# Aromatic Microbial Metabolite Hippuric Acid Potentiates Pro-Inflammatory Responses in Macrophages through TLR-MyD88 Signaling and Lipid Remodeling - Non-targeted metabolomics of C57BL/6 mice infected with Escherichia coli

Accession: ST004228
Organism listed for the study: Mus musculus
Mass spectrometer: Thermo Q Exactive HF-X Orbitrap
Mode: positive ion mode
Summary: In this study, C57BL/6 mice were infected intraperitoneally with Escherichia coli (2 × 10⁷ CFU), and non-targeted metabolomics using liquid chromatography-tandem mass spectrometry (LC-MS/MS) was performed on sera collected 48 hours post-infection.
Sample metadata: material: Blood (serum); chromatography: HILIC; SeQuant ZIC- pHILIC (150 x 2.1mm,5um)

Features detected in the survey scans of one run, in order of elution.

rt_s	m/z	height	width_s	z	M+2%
475	82.065	1.3e5	45	-	-
475	202.108	1.3e5	41	-	-
477	152.128	4.3e6	20	-	-
477	173.081	1.7e6	75	-	-
477	156.075	1.7e6	12	-	-
477	192.114	4.6e5	10	-	-
477	124.086	2.8e5	24	-	-
477	270.086	2.6e5	12	-	-
477	155.129	1.3e5	78	-	-
477	190.102	1.2e5	8	-	-
477	208.134	1.2e5	28	-	-
477	216.067	1.2e5	15	-	-
478	212.099	2.9e6	5	-	-
478	236.073	4.5e5	24	-	-
478	191.180	1.8e5	18	-	-
478	117.103	1.7e5	52	-	-
478	123.056	1.5e5	209	-	-
478	278.248	1.3e5	37	-	-
478	189.124	1.3e5	19	-	-
478	225.124	1.2e5	14	-	-
479	217.107	4.9e6	51	-	-
479	172.067	1.6e6	10	-	-
479	213.185	1.7e5	37	-	-
479	242.158	1.5e5	95	-	-
479	538.163	1.3e5	14	-	-
479	204.123	1.3e5	83	-	-
479	154.087	1.3e5	57	-	-
479	227.201	1.2e5	41	-	-
479	98.097	1.1e5	20	-	-
479	197.118	1.1e5	48	-	-
480	105.074	3.4e6	25	-	-
480	228.233	1.9e5	11	-	-
480	177.113	1.7e5	75	-	-
480	150.063	1.0e5	8	-	-
481	182.048	1.8e5	60	-	-
481	179.107	1.8e5	51	-	-
481	157.098	1.2e5	52	-	-
481	219.196	1.0e5	10	-	-
482	212.105	4.2e5	12	-	-
482	183.138	1.7e5	17	-	-
482	126.092	1.5e5	38	-	-
483	212.070	4.1e5	27	-	-
483	107.075	1.9e5	8	-	-
483	205.159	1.1e5	25	-	-
484	86.060	3.0e6	24	-	-
486	190.108	3.9e6	12	-	-
486	215.095	5.8e5	171	-	-
486	199.097	1.3e5	20	-	-
486	611.185	1.1e5	8	-	-
486	210.170	1.1e5	10	-	-
487	123.081	1.9e5	28	-	-
487	211.200	1.3e5	27	-	-
487	109.081	1.2e5	8	-	-
487	207.134	1.1e5	25	-	-
487	177.128	1.1e5	32	-	-
488	224.129	3.7e6	471	-	-
488	333.169	3.6e5	15	-	-
488	58.065	1.8e5	148	-	-
488	198.186	1.6e5	19	-	-
488	163.039	1.3e5	19	-	-
488	213.124	1.2e5	59	-	-
489	234.077	4.4e6	42	-	-
489	168.123	2.5e6	23	-	-
489	212.090	1.3e6	25	-	-
489	200.059	2.0e5	29	-	-
489	137.025	1.4e5	37	-	-
489	213.149	1.1e5	12	-	-
489	89.035	1.0e5	12	-	-
490	112.076	1.2e5	205	-	-
490	141.128	1.1e5	49	-	-
491	61.040	2.2e6	12	-	-
491	126.103	1.6e5	114	-	-
491	102.055	1.4e5	88	-	-
491	327.078	1.2e5	31	-	-
491	227.128	1.1e5	7	-	-
492	195.123	2.9e6	29	-	-
492	53.023	1.1e6	75	-	-
493	174.161	1.9e5	59	-	-
493	58.065	1.9e5	35	-	-
493	113.071	1.3e5	36	-	-
493	191.128	1.2e5	24	-	-
493	113.035	1.2e5	28	-	-
493	105.077	1.1e5	15	-	-
493	212.128	1.0e5	17	-	-
495	416.029	1.1e5	8	-	-
496	152.128	4.0e6	20	-	-
496	104.079	2.1e5	15	-	-
496	124.087	1.6e5	24	-	-
496	263.082	1.1e5	15	-	-
496	110.105	1.1e5	29	-	-
498	235.081	3.4e5	61	-	-
498	173.165	2.1e5	53	-	-
498	162.076	1.3e5	109	-	-
498	60.081	1.2e5	40	-	-
498	97.076	1.0e5	11	-	-
499	141.114	4.0e6	63	-	-
499	59.061	3.4e6	8	-	-
499	250.051	7.0e5	85	-	-
500	190.108	3.8e6	11	-	-
500	212.101	1.2e6	66	-	-
500	176.092	4.5e5	58	-	-
500	212.078	2.2e5	11	-	-
500	139.119	2.0e5	11	-	-
500	284.295	1.8e5	32	-	-
500	124.100	1.7e5	9	-	-
500	182.118	1.1e5	10	-	-
501	194.103	1.9e5	55	-	-
501	147.102	1.7e5	9	-	-
501	143.071	1.3e5	53	-	-
503	144.983	1.2e6	309	-	-
503	109.076	2.5e5	279	-	-
503	185.129	1.7e5	40	-	-
503	306.182	1.6e5	55	-	-
503	392.961	1.6e5	86	-	-
503	352.910	1.2e5	17	-	-
503	434.039	1.1e5	37	-	-
503	220.134	1.0e5	20	-	-
504	234.077	5.1e6	41	-	-
504	173.081	1.2e6	41	-	-
504	212.090	9.8e5	34	-	-
504	212.102	9.2e5	6	-	-
504	212.106	3.8e5	6	-	-
504	134.081	2.1e5	12	-	-
505	63.091	3.9e6	5	-	-
505	59.061	3.1e6	11	1	-
505	429.089	1.3e5	97	-	-
505	397.916	1.2e5	72	-	-
506	124.097	3.7e6	12	-	-
506	146.981	5.4e5	269	-	-
506	182.191	1.7e5	41	-	-
506	216.067	1.5e5	24	-	-
506	138.113	1.4e5	98	-	-
506	225.124	1.2e5	110	-	-
506	123.092	1.1e5	11	-	-
507	212.120	3.6e5	27	-	-
507	227.165	1.2e5	15	-	-
507	211.200	1.1e5	7	-	-
508	162.113	3.9e5	5	-	-
508	149.129	2.4e5	9	-	-
508	212.114	2.0e5	26	-	-
508	343.206	1.3e5	15	-	-
510	61.040	2.1e6	22	-	-
510	79.021	1.3e6	158	-	-
510	212.091	1.1e6	10	-	-
510	104.079	2.5e5	20	-	-
510	199.097	1.4e5	75	-	-
512	95.061	6.1e5	234	-	-
512	108.045	1.2e5	7	-	-
512	131.071	1.2e5	15	-	-
512	98.097	1.1e5	15	-	-
513	86.060	2.7e6	19	-	-
513	83.086	1.7e5	213	-	-
513	227.128	1.0e5	33	-	-
514	151.097	3.5e6	9	-	-
514	190.108	3.2e6	5	-	-
514	212.121	3.3e5	41	-	-
514	104.079	2.2e5	16	-	-
514	149.133	1.1e5	26	-	-
514	218.139	1.1e5	40	-	-
515	60.057	3.3e5	8	-	-
515	106.062	2.4e5	11	-	-
515	336.164	2.3e5	7	-	-
515	363.208	2.2e5	11	-	-
515	166.087	1.1e5	58	-	-
516	59.061	3.3e6	10	-	-
516	203.054	3.0e5	12	-	-
516	207.160	1.3e5	22	-	-
516	354.908	1.1e5	50	-	-
517	78.067	2.2e6	8	-	-
517	124.073	1.9e6	11	-	-
517	169.040	3.3e5	11	-	-
517	129.066	2.3e5	65	-	-
517	147.058	2.0e5	7	-	-
518	199.201	1.3e6	22	1	-
518	124.079	3.9e5	12	-	-
518	89.055	2.4e5	10	-	-
518	213.185	1.6e5	166	-	-
518	446.120	1.4e5	75	-	-
518	98.060	1.4e5	63	-	-
518	130.967	1.2e5	7	-	-
518	217.016	1.2e5	5	-	-
520	190.108	3.3e6	6	-	-
520	58.065	1.4e5	37	-	-
520	371.102	1.1e5	35	-	-
521	83.061	9.1e5	45	-	-
522	120.066	4.7e5	70	-	-
522	125.081	1.5e5	10	-	-
523	94.062	4.1e6	3	-	-
523	151.097	3.4e6	22	-	-
523	164.137	1.5e5	52	-	-
524	212.119	1.7e5	51	-	-
524	186.113	1.2e5	31	-	-
525	168.123	2.2e6	25	-	-
525	90.055	2.4e5	33	-	-
525	264.160	1.3e5	26	-	-
525	191.128	1.2e5	146	-	-
525	352.909	1.1e5	32	-	-
525	144.139	1.1e5	45	-	-
526	195.123	2.6e6	8	-	-
527	239.139	5.2e6	15	-	-
